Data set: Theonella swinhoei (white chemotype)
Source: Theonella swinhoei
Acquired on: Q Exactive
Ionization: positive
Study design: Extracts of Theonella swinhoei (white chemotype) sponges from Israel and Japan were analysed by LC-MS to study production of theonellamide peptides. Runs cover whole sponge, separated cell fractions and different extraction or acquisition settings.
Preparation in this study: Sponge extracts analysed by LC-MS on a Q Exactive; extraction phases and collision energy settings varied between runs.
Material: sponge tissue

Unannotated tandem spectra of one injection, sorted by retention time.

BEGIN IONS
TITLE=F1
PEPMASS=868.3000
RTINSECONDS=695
120.0808 16
141.0695 3
153.0703 2
165.0698 33
166.0777 58
167.0821 9
179.0857 8
181.1012 84
182.1049 17
184.1120 7
190.0778 3
191.0862 14
194.0727 26
195.0763 3
209.0961 100
210.0997 24
212.1068 3
214.0051 3
219.0920 6
226.1226 14
338.1475 3
839.1729 2
END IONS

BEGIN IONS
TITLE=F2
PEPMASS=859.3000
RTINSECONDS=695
120.0808 8
141.0693 3
153.0699 2
165.0699 30
166.0777 48
167.0816 8
179.0856 7
181.1012 69
182.1047 8
184.1125 3
191.0856 12
192.0892 2
194.0724 17
195.0757 2
209.0961 100
210.0997 14
212.0073 4
214.0051 2
219.0914 8
226.1222 14
338.1480 2
366.1399 3
END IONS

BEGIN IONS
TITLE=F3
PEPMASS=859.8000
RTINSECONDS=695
120.0810 15
153.0696 2
165.0699 36
166.0778 53
167.0816 8
179.0858 4
181.1012 63
182.1047 8
184.1117 4
191.0855 11
194.0725 22
195.0759 3
198.1289 2
209.0963 100
210.0993 14
214.0062 2
219.0918 7
226.1223 11
252.9483 2
282.7141 2
338.1472 3
490.1331 2
END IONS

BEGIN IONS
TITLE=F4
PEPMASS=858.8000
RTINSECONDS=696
120.0811 13
131.0488 2
141.0694 2
153.0697 2
165.0699 37
166.0778 51
167.0817 9
179.0857 3
181.1011 72
182.1048 10
184.1124 3
189.0702 2
190.0782 2
191.0859 12
194.0729 29
201.0979 3
209.0961 100
210.0995 15
212.0068 3
219.0915 9
226.1225 14
338.1448 7
END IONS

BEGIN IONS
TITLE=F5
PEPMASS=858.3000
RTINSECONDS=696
120.0811 11
129.0699 2
141.0694 2
153.0700 5
165.0699 30
166.0777 54
167.0821 6
179.0860 2
181.1012 71
182.1044 9
184.1121 3
190.0775 2
191.0851 14
194.0728 19
195.0759 2
209.0961 100
210.0993 17
212.0071 3
214.0055 2
219.0919 9
226.1225 15
338.1456 6
END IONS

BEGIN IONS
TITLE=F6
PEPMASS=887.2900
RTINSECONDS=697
141.0698 5
165.0701 24
166.0775 44
167.0812 8
181.1015 48
182.1044 23
184.1118 7
191.0860 9
192.2174 4
194.0727 13
194.1530 4
209.0962 100
210.0995 37
219.0919 6
226.1227 13
238.1429 5
241.1463 6
338.1451 6
835.4210 7
END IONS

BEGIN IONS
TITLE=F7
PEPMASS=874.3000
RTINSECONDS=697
141.0700 3
153.0699 5
165.0700 34
166.0777 53
167.0813 8
179.0855 5
181.1012 72
182.1046 10
184.1119 5
189.0703 2
190.0774 3
191.0855 13
194.0727 23
195.0753 3
198.1277 2
209.0961 100
210.0994 17
212.0069 4
214.0049 4
219.0916 8
226.1226 12
338.1455 5
END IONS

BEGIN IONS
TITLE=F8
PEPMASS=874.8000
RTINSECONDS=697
141.0701 3
153.0700 5
165.0701 35
166.0777 56
167.0813 8
179.0854 5
181.1013 75
182.1047 11
184.1123 5
189.0701 2
190.0776 3
191.0856 14
192.0892 3
194.0727 23
195.0757 4
209.0962 100
210.0996 18
212.0072 3
214.0048 4
219.0918 9
226.1226 13
338.1456 5
END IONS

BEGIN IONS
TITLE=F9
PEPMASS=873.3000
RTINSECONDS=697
131.0494 2
141.0699 2
153.0699 4
165.0699 33
166.0776 54
167.0814 7
179.0854 5
181.1011 72
182.1046 10
184.1120 5
189.0697 2
190.0777 3
191.0854 13
194.0726 22
195.0754 3
209.0961 100
210.0993 15
212.0068 5
214.0047 4
219.0916 9
226.1225 12
338.1454 5
END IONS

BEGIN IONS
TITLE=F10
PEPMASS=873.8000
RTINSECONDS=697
141.0700 3
153.0699 4
165.0700 32
166.0777 53
167.0813 8
179.0854 5
181.1012 71
182.1046 11
184.1121 5
189.0702 2
190.0777 3
191.0854 13
192.0890 2
194.0727 23
195.0759 3
209.0961 100
210.0995 17
212.0068 4
214.0046 4
219.0916 9
226.1226 11
338.1455 5
END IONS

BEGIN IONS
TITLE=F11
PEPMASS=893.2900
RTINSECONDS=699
129.0699 4
131.0491 3
165.0702 19
166.0777 34
167.0828 4
181.1011 63
182.1046 10
184.1121 15
191.0854 9
194.0728 17
198.1280 6
207.1131 8
209.0962 100
210.0998 16
212.0073 3
214.0047 2
219.0916 7
226.1227 32
227.1260 3
375.1659 2
510.1377 3
668.1971 3
END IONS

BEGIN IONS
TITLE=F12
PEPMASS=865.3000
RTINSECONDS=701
120.0809 12
141.0699 2
153.0699 2
165.0700 33
166.0777 56
167.0817 8
179.0850 3
181.1012 74
182.1046 11
184.1121 7
190.0780 2
191.0856 14
194.0726 22
195.0758 2
198.1277 2
209.0962 100
210.0994 15
212.0075 5
214.0046 6
219.0917 8
226.1229 12
340.1624 2
END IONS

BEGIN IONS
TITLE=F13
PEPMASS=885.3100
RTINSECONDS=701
141.0696 3
153.0699 4
165.0700 36
166.0777 56
167.0813 12
179.0856 6
181.1012 71
182.1048 14
184.1124 6
191.0857 13
192.0890 3
194.0727 23
195.0754 5
209.0962 100
210.0996 25
211.1021 3
212.0070 3
214.0049 7
219.0916 8
226.1227 15
227.1255 3
338.1469 4
END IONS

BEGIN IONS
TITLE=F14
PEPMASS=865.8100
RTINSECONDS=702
120.0812 12
141.0696 2
153.0697 3
165.0699 33
166.0779 50
167.0813 9
179.0851 3
181.1012 72
182.1046 11
184.1124 3
189.0698 2
190.0969 2
191.0855 12
194.0728 23
195.0760 2
209.0961 100
210.0998 18
212.0073 3
214.0053 5
219.0915 10
226.1225 12
340.1607 6
END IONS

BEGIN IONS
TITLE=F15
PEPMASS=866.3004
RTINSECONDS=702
120.0807 11
131.0493 2
141.0697 3
153.0697 3
165.0698 41
166.0778 60
167.0808 13
179.0853 4
181.1011 81
182.1047 15
184.1122 4
190.0763 2
191.0847 12
194.0727 23
195.0747 2
209.0960 100
210.0992 17
214.0045 4
219.0914 12
226.1220 13
227.1261 2
340.1611 4
END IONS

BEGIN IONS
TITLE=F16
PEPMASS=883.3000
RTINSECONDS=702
153.0701 4
165.0699 34
166.0777 52
167.0814 8
179.0853 4
181.1012 69
182.1047 12
184.1121 5
190.0778 3
191.0855 13
192.0886 2
194.0727 21
195.0758 4
198.1275 3
209.0962 100
210.0995 17
212.0070 5
214.0047 4
219.0916 9
226.1226 16
227.1253 3
338.1459 5
END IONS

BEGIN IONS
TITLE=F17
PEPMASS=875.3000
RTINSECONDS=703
131.0491 3
141.0696 3
153.0703 5
165.0699 35
166.0777 57
167.0812 9
179.0849 5
181.1012 72
182.1047 12
184.1122 6
190.0774 3
191.0856 14
194.0728 23
195.0764 3
209.0962 100
210.0995 19
212.0070 4
214.0046 6
219.0919 8
226.1228 12
227.1259 3
338.1460 4
END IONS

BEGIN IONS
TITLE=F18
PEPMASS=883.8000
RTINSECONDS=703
131.0491 2
153.0699 5
165.0699 33
166.0777 53
167.0812 9
179.0852 5
181.1012 67
182.1046 12
184.1122 6
189.0699 2
191.0855 14
192.0895 3
194.0727 20
195.0758 4
198.1279 3
209.0961 100
210.0997 16
212.0072 4
214.0049 5
219.0919 8
226.1227 16
338.1450 5
END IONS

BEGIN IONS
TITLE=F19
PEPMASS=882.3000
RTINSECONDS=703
141.0699 2
153.0698 4
165.0700 31
166.0778 52
167.0812 7
179.0855 5
181.1012 70
182.1048 10
184.1122 6
189.0694 2
190.0781 2
191.0855 15
192.0884 2
194.0727 21
195.0754 2
209.0961 100
210.0996 15
212.0069 5
214.0050 5
219.0915 8
226.1225 15
338.1461 4
END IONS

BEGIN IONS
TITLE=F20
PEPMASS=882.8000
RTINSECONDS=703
129.0703 3
141.0699 3
153.0699 4
165.0699 30
166.0778 52
167.0813 6
179.0855 5
181.1012 67
182.1047 11
184.1121 5
189.0702 2
190.0775 3
191.0856 13
194.0727 21
195.0758 4
209.0961 100
210.0995 16
212.0070 4
214.0050 4
219.0915 8
226.1225 14
338.1455 5
END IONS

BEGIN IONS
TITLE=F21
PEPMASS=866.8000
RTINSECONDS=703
120.0810 12
153.0695 5
165.0698 30
166.0777 50
167.0818 9
179.0857 5
181.1012 61
182.1044 13
184.1118 5
190.0783 2
190.0980 2
191.0856 12
194.0726 18
209.0961 100
210.0995 14
211.1024 2
212.0073 2
214.0056 5
219.0918 8
226.1225 10
227.1259 2
340.1600 3
END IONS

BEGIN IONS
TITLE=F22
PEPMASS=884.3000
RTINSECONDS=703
129.0697 3
141.0698 3
153.0701 4
165.0699 36
166.0777 56
167.0811 10
179.0855 5
181.1011 69
182.1047 14
184.1119 6
191.0853 14
192.0887 3
194.0725 22
195.0754 5
209.0961 100
210.0994 21
212.0074 4
214.0047 5
219.0913 7
226.1224 15
227.1261 3
338.1462 5
END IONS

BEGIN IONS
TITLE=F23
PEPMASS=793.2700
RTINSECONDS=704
110.0717 5
120.0811 10
131.0494 3
153.0700 3
165.0700 27
166.0778 49
167.0811 8
179.0854 5
181.1012 69
182.1047 12
184.1123 5
191.0855 15
192.0893 3
194.0727 21
195.0755 3
209.0962 100
210.0995 17
212.0069 5
214.0048 6
219.0918 9
226.1224 12
338.1458 5
END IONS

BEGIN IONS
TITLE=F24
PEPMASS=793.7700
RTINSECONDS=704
110.0717 5
120.0811 11
131.0495 3
141.0701 3
153.0699 4
165.0700 27
166.0778 52
167.0812 7
179.0854 5
181.1012 75
182.1046 12
184.1121 4
191.0856 13
194.0728 20
195.0758 4
209.0962 100
210.0996 19
212.0070 5
214.0049 6
219.0917 9
226.1227 11
338.1458 6
END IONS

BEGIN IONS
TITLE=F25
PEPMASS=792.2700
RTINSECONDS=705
110.0718 4
120.0811 10
131.0494 2
141.0704 3
153.0700 4
165.0701 25
166.0779 49
167.0816 6
179.0854 4
181.1013 71
182.1048 10
184.1123 5
191.0857 14
194.0728 22
195.0757 3
209.0963 100
210.0997 15
212.0072 6
214.0050 5
219.0917 9
226.1227 12
338.1459 5
END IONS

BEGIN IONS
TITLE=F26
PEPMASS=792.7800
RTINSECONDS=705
110.0718 4
120.0811 9
131.0493 3
141.0697 2
153.0700 4
165.0700 25
166.0778 49
167.0814 7
179.0854 5
181.1012 70
182.1046 10
184.1118 4
191.0854 11
194.0728 21
195.0755 3
209.0962 100
210.0995 17
212.0069 6
214.0049 6
219.0914 9
226.1226 12
338.1456 5
END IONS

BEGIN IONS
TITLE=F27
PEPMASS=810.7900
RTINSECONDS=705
120.0810 11
129.0704 2
131.0493 3
153.0700 4
165.0699 22
166.0777 45
167.0813 7
179.0853 4
181.1012 66
182.1046 11
184.1120 5
191.0856 12
194.0727 18
195.0755 3
198.1274 3
209.0961 100
210.0994 16
212.0069 6
214.0046 6
219.0918 7
226.1225 16
338.1453 4
END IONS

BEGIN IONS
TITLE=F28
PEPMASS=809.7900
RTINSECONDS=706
120.0811 11
129.0702 3
131.0493 3
153.0699 4
165.0699 22
166.0778 44
167.0812 7
179.0849 3
181.1012 68
182.1048 10
184.1124 5
191.0855 12
194.0727 19
195.0761 2
198.1278 3
209.0962 100
210.0996 15
212.0067 6
214.0049 6
219.0917 7
226.1226 16
338.1458 4
END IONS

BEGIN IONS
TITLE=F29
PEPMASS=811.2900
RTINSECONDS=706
120.0811 11
129.0701 3
131.0492 3
153.0700 3
165.0700 23
166.0778 44
167.0816 7
179.0852 4
181.1012 68
182.1047 10
184.1124 6
191.0856 11
194.0728 17
195.0757 3
209.0962 100
210.0995 18
212.0069 4
214.0052 6
219.0917 8
226.1225 16
227.1261 3
338.1453 4
END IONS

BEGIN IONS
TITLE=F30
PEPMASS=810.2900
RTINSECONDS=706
120.0812 10
131.0495 3
153.0700 4
165.0700 22
166.0778 45
167.0814 7
179.0854 3
181.1013 67
182.1047 12
184.1120 5
190.0776 2
191.0855 11
194.0728 19
195.0765 2
209.0963 100
210.0996 16
212.0070 6
214.0050 5
219.0918 8
226.1227 15
227.1264 3
338.1460 4
END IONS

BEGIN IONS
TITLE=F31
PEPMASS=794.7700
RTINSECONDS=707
110.0715 4
115.0543 2
120.0811 10
131.0493 2
153.0699 4
165.0701 29
166.0779 56
167.0813 10
179.0854 4
181.1012 75
182.1048 13
184.1123 4
191.0856 12
194.0728 20
195.0762 4
209.0962 100
210.0997 23
212.0068 4
214.0050 7
219.0917 9
226.1227 12
338.1459 5
END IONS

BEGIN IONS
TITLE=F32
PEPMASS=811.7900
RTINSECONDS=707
120.0811 13
129.0701 4
131.0493 3
153.0698 3
165.0699 22
166.0778 43
167.0815 8
179.0853 5
181.1012 63
182.1046 10
184.1121 7
191.0854 11
194.0728 21
195.0759 3
198.1283 3
209.0962 100
210.0996 17
212.0072 4
214.0045 6
219.0916 8
226.1225 16
338.1465 4
END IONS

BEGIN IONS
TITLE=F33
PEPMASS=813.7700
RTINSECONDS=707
120.0811 21
129.0702 4
131.0492 3
165.0699 25
166.0777 36
167.0816 11
181.1011 56
182.1046 17
184.1126 13
191.0855 6
194.0730 18
195.0780 4
207.1122 3
209.0961 100
210.0993 27
212.0077 3
214.0058 6
219.0899 3
226.1227 23
227.1255 4
375.1608 3
570.8198 3
END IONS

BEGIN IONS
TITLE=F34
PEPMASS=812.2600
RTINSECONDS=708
120.0812 17
129.0701 2
131.0494 2
153.0701 4
165.0700 26
166.0779 50
167.0814 10
179.0855 5
181.1013 75
182.1051 14
184.1119 7
191.0854 12
194.0728 20
195.0759 2
198.1284 4
209.0963 100
210.0997 21
214.0047 8
219.0921 8
226.1228 22
227.1255 2
338.1459 4
END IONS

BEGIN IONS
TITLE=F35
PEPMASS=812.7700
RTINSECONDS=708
120.0811 19
129.0698 3
165.0701 24
166.0779 39
167.0821 7
179.0856 3
181.1013 60
182.1047 11
184.1128 7
191.0857 10
192.0896 2
194.0729 21
198.1275 2
207.1120 2
209.0963 100
210.0995 22
211.1035 2
212.0060 2
214.0051 3
219.0919 8
226.1225 20
227.1270 5
END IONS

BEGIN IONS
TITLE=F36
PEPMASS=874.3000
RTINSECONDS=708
165.0702 35
166.0781 45
167.0816 5
181.1012 63
182.1046 6
185.0843 3
191.0857 6
194.0729 21
195.0759 3
207.1149 4
209.0960 100
210.0993 13
219.0918 7
226.1231 14
328.7136 4
725.6241 4
END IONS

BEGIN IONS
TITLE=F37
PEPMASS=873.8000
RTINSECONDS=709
121.9831 2
131.0504 3
165.0701 37
166.0781 64
167.0823 6
179.0859 4
181.1012 74
182.1046 4
191.0853 10
194.0733 23
209.0965 100
210.0999 19
219.0915 5
226.1232 10
398.0106 5
413.2558 5
480.3228 5
526.8544 5
544.6105 5
END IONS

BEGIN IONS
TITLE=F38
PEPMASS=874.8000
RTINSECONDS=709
132.1214 5
156.1590 5
161.1319 5
165.0700 46
166.0778 79
169.0721 5
178.0780 5
181.1014 68
182.1049 14
191.0851 27
194.0728 26
209.0960 100
210.0995 15
219.0921 8
226.1208 10
263.3324 6
531.4844 8
692.9916 8
END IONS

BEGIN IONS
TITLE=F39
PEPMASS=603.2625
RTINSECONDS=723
53.0237 6
56.0322 6
81.9938 6
209.0783 42
213.0722 28
227.0886 28
313.1256 100
315.1317 8
END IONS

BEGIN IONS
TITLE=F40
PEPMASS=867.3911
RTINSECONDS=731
70.0660 7
84.0814 2
92.1048 4
100.1126 2
112.0873 1
114.0553 4
115.0876 2
116.0711 2
130.0979 3
159.0759 2
175.1188 10
201.0982 100
202.1014 11
342.1363 1
367.2485 1
END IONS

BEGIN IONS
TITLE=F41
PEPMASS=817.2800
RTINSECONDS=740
120.0811 29
165.0697 23
166.0775 46
167.0823 3
179.0860 3
181.1010 68
182.1051 17
184.1125 4
191.0856 7
194.0729 19
209.0962 100
210.0995 14
212.0084 5
214.0060 4
219.0925 6
232.8305 3
248.2979 3
366.4164 4
503.3343 4
550.6119 4
779.9939 4
END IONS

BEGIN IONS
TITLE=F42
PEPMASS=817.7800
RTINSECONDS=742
120.0810 30
153.0705 4
165.0699 31
166.0777 48
181.1010 59
182.1049 4
191.0855 15
194.0728 19
198.1303 3
209.0961 100
210.0999 13
212.0073 5
214.0052 4
219.0902 5
226.1235 3
247.0932 6
325.8097 3
356.9210 3
598.9255 4
709.5272 4
719.5690 5
752.2979 5
END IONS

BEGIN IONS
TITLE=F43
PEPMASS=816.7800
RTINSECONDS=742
120.0810 31
139.0659 3
165.0698 22
166.0776 48
167.0817 6
179.0852 4
181.1015 64
182.1045 6
191.0854 9
194.0727 18
207.1122 5
209.0959 100
210.1000 17
212.0059 5
226.1236 6
294.1073 4
301.0107 5
329.6999 4
346.0863 4
755.0132 5
END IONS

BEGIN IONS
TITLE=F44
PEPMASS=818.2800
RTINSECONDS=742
120.0808 32
121.0836 4
165.0698 26
166.0777 52
167.0816 5
181.1010 72
182.1047 9
191.0857 8
194.0719 24
209.0962 100
210.0994 24
212.0085 7
226.1220 8
237.8042 5
END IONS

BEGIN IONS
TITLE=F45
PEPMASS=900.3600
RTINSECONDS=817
65.9154 1
70.0658 2
84.0814 2
92.1124 6
100.1124 7
109.8734 1
401.2190 2
501.2491 2
528.8480 2
660.3478 2
740.2722 8
741.2708 3
742.2762 18
743.2719 2
744.2863 6
768.2687 68
769.2714 33
770.2676 100
771.2673 20
END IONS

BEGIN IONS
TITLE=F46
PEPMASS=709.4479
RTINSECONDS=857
63.0270 3
73.0292 3
243.9016 3
513.3395 100
514.3444 43
593.5284 3
709.4457 22
END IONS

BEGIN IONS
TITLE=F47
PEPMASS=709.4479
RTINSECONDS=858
278.2701 3
292.9671 3
513.3401 100
514.3442 31
515.3442 4
709.4498 15
END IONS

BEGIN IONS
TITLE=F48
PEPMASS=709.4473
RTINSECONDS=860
71.0179 5
75.9621 5
96.0668 6
243.1785 6
513.3391 100
514.3425 59
515.3489 18
534.1116 6
553.8761 6
612.1782 6
651.6959 7
709.4477 20
END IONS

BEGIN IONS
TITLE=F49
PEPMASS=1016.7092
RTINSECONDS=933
75.9174 6
76.0136 6
95.0858 8
113.1027 7
215.1284 56
216.1322 8
236.0247 6
283.2636 100
284.2669 11
314.9090 6
384.7444 7
493.6807 8
514.4456 9
529.6969 8
571.1279 8
690.8555 8
907.8214 8
986.8568 9
END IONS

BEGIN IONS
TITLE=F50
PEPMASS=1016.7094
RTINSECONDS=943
92.1053 9
109.1010 3
134.8632 3
162.8996 4
197.1182 4
207.8754 4
215.1275 49
216.1309 5
283.2629 100
284.2668 17
307.9514 3
480.9705 4
526.6603 4
552.6876 4
END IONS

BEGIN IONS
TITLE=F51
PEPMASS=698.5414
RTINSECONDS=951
89.0603 11
311.2941 100
312.2973 25
337.9399 6
466.9315 7
486.9555 7
503.0244 7
END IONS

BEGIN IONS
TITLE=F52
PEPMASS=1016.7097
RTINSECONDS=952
92.1121 12
97.1019 4
125.0964 5
215.1280 59
216.1310 6
283.2626 100
284.2664 28
419.9129 4
675.1688 5
END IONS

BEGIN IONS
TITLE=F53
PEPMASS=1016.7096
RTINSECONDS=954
89.0603 7
92.1052 16
154.0063 6
215.1281 46
216.1307 7
242.7219 6
283.2625 100
284.2663 27
285.1621 6
350.9019 7
END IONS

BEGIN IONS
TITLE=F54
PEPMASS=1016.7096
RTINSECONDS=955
83.0860 4
97.1015 3
191.8864 3
215.1275 59
216.1302 7
275.8336 3
283.2633 100
284.2664 16
707.4518 3
730.7447 3
734.1122 3
749.8559 4
876.7843 4
END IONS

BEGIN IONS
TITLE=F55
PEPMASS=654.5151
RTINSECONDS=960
52.0641 6
88.9029 6
89.0604 12
96.0030 5
249.8913 8
273.2217 7
311.2943 100
312.2963 14
438.5025 7
END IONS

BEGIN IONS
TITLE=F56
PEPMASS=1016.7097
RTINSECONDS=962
97.1018 4
105.0109 3
107.0858 4
125.0965 4
127.9015 3
143.1379 3
169.8994 3
197.1171 4
215.1275 47
216.1317 4
259.1523 4
283.2631 100
284.2666 20
285.2662 4
684.5060 3
749.5268 4
END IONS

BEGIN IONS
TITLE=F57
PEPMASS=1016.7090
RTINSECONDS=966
167.0771 5
214.2507 5
215.1282 46
216.1310 6
216.7917 6
259.1525 5
283.2628 100
284.2670 38
367.3788 5
415.2699 5
474.0723 5
531.3800 5
644.3918 6
END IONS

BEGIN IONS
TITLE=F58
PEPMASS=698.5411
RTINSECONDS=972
73.9624 5
89.0605 12
311.2939 100
312.2968 24
381.2481 6
END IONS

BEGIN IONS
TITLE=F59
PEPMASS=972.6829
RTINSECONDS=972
71.0085 4
150.9347 5
191.1960 4
215.1279 49
283.2628 100
284.2673 21
476.7651 5
490.7390 5
648.9141 6
892.1992 5
END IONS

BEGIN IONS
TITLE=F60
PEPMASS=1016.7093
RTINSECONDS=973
92.1136 7
97.1015 3
125.0964 5
215.1273 52
216.1312 6
283.2629 100
284.2661 19
423.3139 3
707.6154 3
END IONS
